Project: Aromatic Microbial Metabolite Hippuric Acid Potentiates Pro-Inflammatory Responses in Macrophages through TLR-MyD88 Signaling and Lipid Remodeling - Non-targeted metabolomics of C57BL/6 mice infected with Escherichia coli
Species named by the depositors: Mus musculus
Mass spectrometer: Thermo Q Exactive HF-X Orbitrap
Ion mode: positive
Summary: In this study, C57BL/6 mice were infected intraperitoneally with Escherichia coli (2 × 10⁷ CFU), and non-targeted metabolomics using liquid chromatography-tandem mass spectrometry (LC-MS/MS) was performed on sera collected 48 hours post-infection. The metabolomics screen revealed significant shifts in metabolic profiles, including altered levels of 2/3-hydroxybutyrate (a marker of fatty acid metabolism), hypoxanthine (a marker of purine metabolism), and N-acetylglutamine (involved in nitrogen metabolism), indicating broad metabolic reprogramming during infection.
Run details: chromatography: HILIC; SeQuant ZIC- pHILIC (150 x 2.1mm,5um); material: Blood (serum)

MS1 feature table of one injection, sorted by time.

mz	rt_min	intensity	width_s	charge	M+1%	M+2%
176.9716	9.73	1.9e6	60	-	-	-
130.1594	9.75	2.2e6	8	-	-	-
128.0821	9.75	1.7e5	111	-	-	-
395.9204	9.75	1.1e5	18	-	-	-
158.9864	9.79	4.1e5	82	-	-	-
127.0756	9.79	3.7e5	16	-	-	-
400.8879	9.79	1.8e5	31	-	-	-
165.0884	9.79	1.4e5	42	-	-	-
195.1385	9.79	1.1e5	16	-	-	-
261.1214	9.81	3.4e5	23	-	-	-
217.1076	9.83	4.1e6	8	-	-	-
156.9910	9.83	1.0e6	100	-	-	-
123.0406	9.83	3.2e5	28	-	-	-
276.9310	9.83	3.1e5	25	-	-	-
139.0183	9.83	2.9e5	23	-	-	-
157.9889	9.83	2.6e5	78	-	-	-
274.9321	9.83	2.4e5	20	-	-	-
115.9644	9.83	2.2e5	39	-	-	-
104.0734	9.83	2.1e5	10	-	-	-
105.0701	9.83	1.7e5	55	-	-	-
236.9385	9.83	1.6e5	46	-	-	-
150.1129	9.83	1.1e5	27	-	-	-
219.9948	9.83	1.1e5	10	-	-	-
64.0161	9.85	6.3e5	40	-	-	-
220.9355	9.85	1.8e5	25	-	-	-
97.9916	9.85	1.6e5	51	-	-	-
271.9755	9.85	1.4e5	60	-	-	-
458.8818	9.85	1.1e5	19	-	-	-
198.9537	9.87	7.2e5	37	-	-	-
128.9538	9.87	2.1e5	14	-	-	-
121.0651	9.87	1.2e5	83	-	-	-
59.0607	9.89	4.5e6	11	-	-	-
61.0400	9.89	2.0e6	23	-	-	-
254.9490	9.89	2.3e5	36	-	-	-
273.0235	9.89	1.5e5	5	-	-	-
271.0277	9.91	1.6e6	7	-	-	-
251.0416	9.91	1.3e6	7	-	-	-
248.0424	9.91	7.6e5	8	-	-	-
250.0453	9.91	2.5e5	8	-	-	-
62.2604	9.91	1.8e5	6	-	-	-
287.0016	9.91	1.6e5	5	-	-	-
62.2610	9.91	1.3e5	6	-	-	-
304.9655	9.91	1.3e5	7	-	-	-
253.9649	9.91	1.3e5	46	-	-	-
293.0097	9.91	1.2e5	7	-	-	-
190.1078	9.92	2.4e6	17	-	-	-
173.0813	9.94	1.3e6	92	-	-	-
142.9484	9.94	4.2e5	7	-	-	-
198.9438	9.94	3.4e5	5	-	-	-
254.9392	9.94	2.8e5	5	-	-	-
212.1063	9.94	1.7e5	32	-	-	-
278.9101	9.96	4.4e5	5	-	-	-
193.9885	9.96	2.5e5	8	-	-	-
212.1127	9.96	1.3e5	51	-	-	-
358.8764	9.98	6.3e5	3	-	-	-
654.7715	10.00	5.5e5	25	-	-	-
540.8347	10.00	2.9e5	23	-	-	-
556.7945	10.02	5.1e5	24	-	-	-
212.0842	10.02	1.2e5	33	-	-	-
155.1183	10.02	1.2e5	54	-	-	-
217.1075	10.04	4.4e6	32	-	-	-
116.0110	10.04	2.2e6	5	-	-	-
514.8381	10.04	6.7e5	17	-	-	-
636.7607	10.04	4.4e5	15	-	-	-
658.7427	10.04	1.8e5	19	-	-	-
531.8648	10.04	1.7e5	18	-	-	-
734.7378	10.04	1.3e5	14	-	-	-
165.0914	10.04	1.0e5	38	-	-	-
417.8602	10.06	4.5e5	16	-	-	-
140.0110	10.07	2.6e6	11	-	-	-
294.9383	10.07	3.9e5	12	-	-	-
59.0607	10.09	4.7e6	7	-	-	-
418.8653	10.09	2.8e5	16	-	-	-
392.9153	10.09	1.7e5	11	-	-	-
176.9716	10.11	4.0e6	11	-	-	-
120.9664	10.11	6.3e5	21	-	-	-
418.8576	10.11	2.7e5	12	-	-	-
399.9048	10.11	2.6e5	14	-	-	-
198.9658	10.11	1.2e5	10	-	-	-
400.9012	10.13	9.2e5	14	-	-	-
433.8876	10.13	7.8e5	20	-	-	-
620.8009	10.13	2.0e5	15	-	-	-
612.8152	10.13	1.2e5	14	-	-	-
218.9435	10.15	3.1e5	20	-	-	-
278.8762	10.15	1.3e5	15	-	-	-
274.9485	10.17	5.0e5	21	-	-	-
438.8430	10.19	1.8e6	24	1	6	3
414.8846	10.19	3.0e5	27	-	-	-
494.8484	10.21	3.2e5	29	-	-	-
454.8171	10.23	1.6e5	20	-	-	-
59.0607	10.24	4.8e6	16	-	-	-
353.9212	10.24	4.1e5	32	-	-	-
104.0458	10.26	1.7e5	35	-	-	-
336.8946	10.28	2.3e6	32	1	5	-
578.7764	10.28	3.0e5	12	-	-	-
460.8249	10.28	2.1e5	12	-	-	-
448.8351	10.28	1.9e5	34	-	-	-
430.8624	10.28	1.7e5	36	-	-	-
391.8847	10.28	1.5e5	35	-	-	-
105.0701	10.28	1.2e5	16	-	-	-
